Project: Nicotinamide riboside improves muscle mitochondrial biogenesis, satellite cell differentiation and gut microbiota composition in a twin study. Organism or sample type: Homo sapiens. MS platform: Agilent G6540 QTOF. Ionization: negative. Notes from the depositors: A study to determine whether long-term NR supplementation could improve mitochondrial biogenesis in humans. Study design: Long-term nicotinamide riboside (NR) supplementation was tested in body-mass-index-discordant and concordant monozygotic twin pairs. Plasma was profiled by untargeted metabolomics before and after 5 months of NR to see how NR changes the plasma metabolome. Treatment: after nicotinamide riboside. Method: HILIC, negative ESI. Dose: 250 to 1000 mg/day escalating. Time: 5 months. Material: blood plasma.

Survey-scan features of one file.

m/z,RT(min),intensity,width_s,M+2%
659.002,11.59,1.2e3,6,-
380.992,11.59,9.6e2,7,-
895.001,11.59,9.3e2,53,-
479.000,11.59,8.4e2,7,-
372.990,11.60,1.2e3,5,-
694.997,11.60,1.1e3,24,-
494.985,11.60,1.0e3,6,-
641.004,11.60,9.2e2,6,-
661.001,11.61,1.2e3,44,-
230.987,11.61,1.1e3,8,-
737.004,11.61,1.1e3,17,-
312.995,11.61,9.5e2,3,-
388.992,11.62,1.2e3,6,-
520.997,11.62,1.2e3,20,-
608.996,11.62,1.1e3,10,-
212.994,11.62,1.1e3,11,-
779.005,11.62,1.1e3,57,-
943.012,11.62,8.2e2,11,-
715.004,11.63,1.1e3,12,-
909.004,11.63,9.5e2,27,-
248.998,11.63,8.6e2,6,-
951.008,11.63,8.1e2,22,-
603.005,11.64,1.2e3,6,-
670.997,11.64,1.1e3,6,-
254.990,11.64,9.5e2,11,-
777.004,11.64,9.3e2,34,-
922.998,11.64,8.3e2,6,-
258.997,11.65,1.1e3,9,-
462.997,11.65,1.1e3,10,-
609.003,11.65,1.0e3,20,-
703.010,11.65,8.7e2,6,-
941.005,11.65,8.5e2,36,-
1033.007,11.65,8.3e2,10,-
574.994,11.66,1.3e3,17,-
747.003,11.66,1.3e3,32,-
360.995,11.66,1.3e3,6,-
827.004,11.66,1.0e3,32,-
240.991,11.66,1.0e3,16,-
278.990,11.66,9.5e2,12,-
849.001,11.66,9.2e2,27,-
897.016,11.66,9.2e2,8,-
1009.009,11.66,8.1e2,10,-
769.002,11.67,1.2e3,35,-
713.004,11.67,1.1e3,17,-
448.993,11.67,1.1e3,9,-
628.998,11.67,1.0e3,9,-
402.999,11.67,1.0e3,5,-
364.995,11.67,1.0e3,9,-
833.008,11.67,9.4e2,22,-
785.002,11.67,8.8e2,4,-
629.004,11.68,1.3e3,18,-
727.003,11.68,1.2e3,35,-
761.003,11.68,1.1e3,10,-
380.998,11.68,1.1e3,12,-
286.991,11.68,1.1e3,7,-
711.009,11.68,1.1e3,5,-
721.001,11.68,1.1e3,9,-
644.990,11.68,9.0e2,4,-
903.013,11.68,8.8e2,20,-
947.009,11.68,8.1e2,31,-
292.987,11.69,1.2e3,12,-
797.004,11.69,1.2e3,11,-
623.003,11.69,1.1e3,6,-
484.996,11.70,1.3e3,58,-
640.999,11.70,1.3e3,29,-
600.993,11.70,1.2e3,3,-
789.004,11.70,1.1e3,35,-
679.005,11.70,1.1e3,10,-
877.009,11.70,9.7e2,19,-
651.006,11.70,9.3e2,5,-
972.997,11.70,8.3e2,9,-
645.001,11.71,1.2e3,25,-
755.002,11.71,1.2e3,54,-
794.999,11.71,1.1e3,13,-
274.994,11.71,1.1e3,7,-
861.006,11.71,1.0e3,70,-
658.994,11.71,9.3e2,6,-
588.996,11.72,1.3e3,19,-
446.996,11.72,1.2e3,24,-
731.000,11.72,1.1e3,16,-
815.004,11.72,1.1e3,58,-
362.991,11.72,1.1e3,9,-
664.995,11.72,9.1e2,7,-
298.996,11.73,1.1e3,26,-
246.998,11.73,1.1e3,11,-
384.997,11.73,1.1e3,6,-
825.003,11.73,1.0e3,10,-
677.003,11.73,9.8e2,17,-
576.998,11.74,1.2e3,60,-
552.999,11.74,1.1e3,10,-
671.007,11.74,1.0e3,4,-
809.005,11.74,1.0e3,24,-
702.993,11.74,9.9e2,7,-
791.006,11.74,9.5e2,26,-
514.993,11.74,9.4e2,6,-
617.001,11.75,1.3e3,22,-
699.001,11.75,1.2e3,74,-
447.002,11.75,1.1e3,6,-
641.002,11.75,1.0e3,6,-
399.004,11.75,9.4e2,7,-
855.008,11.75,9.0e2,15,-
627.007,11.76,1.3e3,4,-
312.990,11.76,1.2e3,9,-
236.980,11.76,9.0e2,9,-
274.991,11.77,1.1e3,39,-
650.999,11.78,1.3e3,40,-
705.001,11.78,1.2e3,49,-
366.995,11.78,1.2e3,28,-
893.013,11.78,9.3e2,23,-
719.011,11.78,8.1e2,4,-
474.991,11.79,1.1e3,6,-
676.995,11.79,1.0e3,7,-
484.991,11.79,1.0e3,4,-
412.993,11.81,1.2e3,9,-
693.004,11.81,1.2e3,40,-
546.995,11.81,1.2e3,15,-
725.003,11.81,1.2e3,32,-
405.002,11.81,1.2e3,12,-
370.995,11.81,1.1e3,5,-
280.984,11.81,1.1e3,3,-
625.002,11.81,1.0e3,21,-
767.002,11.81,1.0e3,76,-
302.991,11.81,9.9e2,5,-
737.009,11.81,9.4e2,7,-
717.009,11.81,8.9e2,4,-
560.998,11.82,1.2e3,21,-
785.002,11.82,1.1e3,22,-
330.994,11.82,1.1e3,11,-
627.001,11.82,1.1e3,20,-
320.995,11.82,1.0e3,15,-
857.004,11.83,1.0e3,31,-
362.997,11.83,9.8e2,5,-
901.005,11.83,9.2e2,84,-
565.001,11.84,1.2e3,13,-
242.989,11.84,9.9e2,28,-
753.008,11.84,9.2e2,15,-
386.991,11.85,1.2e3,6,-
741.001,11.85,1.2e3,6,-
759.003,11.85,1.1e3,87,-
779.005,11.85,1.1e3,27,-
739.002,11.85,1.0e3,25,-
284.994,11.85,9.8e2,7,-
496.988,11.85,9.6e2,4,-
236.981,11.85,9.6e2,15,-
524.997,11.86,1.3e3,24,-
674.999,11.86,1.2e3,46,-
424.991,11.86,1.2e3,8,-
570.993,11.86,1.2e3,9,-
911.012,11.86,1.1e3,9,-
404.994,11.86,1.0e3,8,-
723.007,11.86,9.5e2,7,-
681.000,11.87,1.2e3,14,-
588.999,11.87,1.1e3,9,-
753.001,11.87,1.1e3,10,-
587.008,11.87,1.0e3,7,-
260.996,11.87,8.7e2,23,-
290.998,11.88,1.1e3,13,-
787.001,11.88,1.1e3,26,-
360.994,11.88,9.8e2,6,-
831.006,11.88,9.7e2,23,-
721.008,11.88,9.6e2,6,-
756.997,11.88,9.5e2,10,-
743.000,11.88,9.4e2,13,-
876.995,11.88,8.9e2,6,-
751.004,11.89,1.2e3,22,-
280.990,11.89,1.2e3,8,-
648.996,11.89,1.1e3,12,-
783.003,11.89,8.8e2,15,-
552.993,11.90,1.3e3,6,-
522.993,11.90,1.3e3,6,-
283.001,11.90,1.3e3,9,-
542.996,11.90,1.2e3,19,-
462.996,11.90,1.2e3,21,-
352.988,11.90,1.2e3,4,-
362.992,11.90,1.1e3,12,-
286.987,11.91,1.1e3,4,-
258.999,11.91,1.1e3,9,-
899.001,11.91,8.8e2,5,-
661.006,11.92,1.3e3,6,-
795.004,11.92,1.2e3,7,-
837.005,11.92,1.2e3,33,-
254.989,11.92,1.0e3,11,-
969.008,11.92,9.3e2,35,-
760.994,11.92,8.1e2,6,-
671.000,11.93,1.2e3,19,-
647.003,11.93,1.2e3,38,-
667.001,11.93,1.2e3,26,-
544.993,11.93,1.2e3,14,-
380.994,11.93,1.2e3,19,-
595.003,11.93,1.0e3,4,-
839.000,11.93,9.6e2,24,-
889.003,11.93,8.4e2,15,-
710.995,11.93,8.2e2,9,-
683.001,11.94,1.1e3,31,-
402.992,11.94,1.1e3,10,-
991.009,11.94,9.6e2,20,-
823.011,11.94,8.2e2,9,-
730.995,11.95,9.9e2,4,-
913.010,11.95,9.9e2,20,-
797.002,11.95,9.5e2,10,-
